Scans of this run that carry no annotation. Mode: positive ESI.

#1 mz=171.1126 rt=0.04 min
125.1078 100
171.1135 79
72.0447 27
89.0708 15
57.0573 11
108.0804 10
84.0802 9
55.0543 9

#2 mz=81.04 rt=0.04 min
54.0343 100
53.9978 38

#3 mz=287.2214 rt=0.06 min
111.1174 100
69.0699 99
55.0547 16
215.7009 9
268.6143 8
58.3473 7
92.2704 7
53.4116 6
50.5770 5

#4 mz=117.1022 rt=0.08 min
74.0964 100
72.0446 68
100.0756 59
117.1027 15
59.0493 6
62.0615 6

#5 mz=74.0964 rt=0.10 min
74.0964 100
57.0452 66
57.0700 8

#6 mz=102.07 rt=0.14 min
61.0398 100
57.0453 14
58.0651 4

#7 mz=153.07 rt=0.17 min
153.0667 100
126.0554 32
92.0497 15
110.0608 15

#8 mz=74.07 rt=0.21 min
57.0452 100
74.0711 33
57.0700 5

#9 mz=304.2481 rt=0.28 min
111.1164 100
69.0700 69
199.1684 12
55.0547 9
53.0025 4

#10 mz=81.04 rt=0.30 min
54.0343 100
53.9978 42

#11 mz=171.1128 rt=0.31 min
125.1075 100
171.1131 87
72.0444 29
89.0706 14
55.0547 11
57.0578 10
108.0805 10
84.0810 10
83.0858 8

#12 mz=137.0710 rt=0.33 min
137.0715 100
94.0650 37
110.0598 14
96.0442 8
53.0389 2
93.0572 2
65.0387 2

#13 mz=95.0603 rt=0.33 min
53.9978 100
54.0343 70
95.0602 31

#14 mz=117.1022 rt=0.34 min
74.0965 100
72.0447 59
100.0755 56
117.1026 10
59.0493 8
99.8517 6
64.9060 6
58.0651 5

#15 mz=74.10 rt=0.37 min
74.0964 100
57.0452 67
57.0700 4

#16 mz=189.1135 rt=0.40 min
107.0603 100
189.1123 64
66.0341 42
148.0867 38
62.9819 8
123.9649 6
64.9274 5

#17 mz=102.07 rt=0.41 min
61.0399 100
57.0453 15

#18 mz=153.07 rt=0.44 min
153.0666 100
126.0554 15
92.0496 12
129.9321 10
110.0597 9
96.0443 6
64.0491 6

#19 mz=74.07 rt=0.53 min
57.0451 100
74.0710 34
57.0700 11

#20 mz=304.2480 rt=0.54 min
111.1165 100
69.0701 69
199.1686 14
55.0544 10

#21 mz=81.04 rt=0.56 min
54.0343 100
53.9978 36

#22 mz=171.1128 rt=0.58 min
125.1078 100
171.1135 78
72.0445 18
84.0810 9
89.0707 9
57.0573 8
55.0543 8
108.0805 6

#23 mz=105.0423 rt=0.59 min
98.9839 100
64.0156 59

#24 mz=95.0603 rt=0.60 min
53.9978 100
54.0343 75
95.0601 45
68.0496 9

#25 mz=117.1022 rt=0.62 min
74.0964 100
72.0443 84
100.0752 68
117.1026 33
59.0493 6
56.0732 6
74.9396 6

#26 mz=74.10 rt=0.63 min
74.0964 100
57.0452 51
57.0700 6

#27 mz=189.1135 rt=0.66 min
107.0604 100
189.1126 98
66.0341 47
148.0869 46
62.9819 19
64.9273 8
123.9649 7
157.1037 5
107.9410 4

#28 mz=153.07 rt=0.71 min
153.0663 100
126.0554 14
92.0496 13
110.0597 12
80.0498 9
55.0287 6
82.0927 5

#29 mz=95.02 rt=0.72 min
53.9978 100
54.0343 70
68.0496 7

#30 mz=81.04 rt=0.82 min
54.0343 100
53.9978 38

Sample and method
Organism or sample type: Homo sapiens
Acquired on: Q Exactive
Study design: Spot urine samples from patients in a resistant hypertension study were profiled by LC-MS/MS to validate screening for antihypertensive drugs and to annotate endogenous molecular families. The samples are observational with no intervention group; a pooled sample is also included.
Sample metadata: material: urine; clinical group: resistant hypertension patients; method: pHILIC, Q Exactive, positive mode MS/MS; extract: chloroform/methanol/water (1:3:1); smoking: Smoker
Study: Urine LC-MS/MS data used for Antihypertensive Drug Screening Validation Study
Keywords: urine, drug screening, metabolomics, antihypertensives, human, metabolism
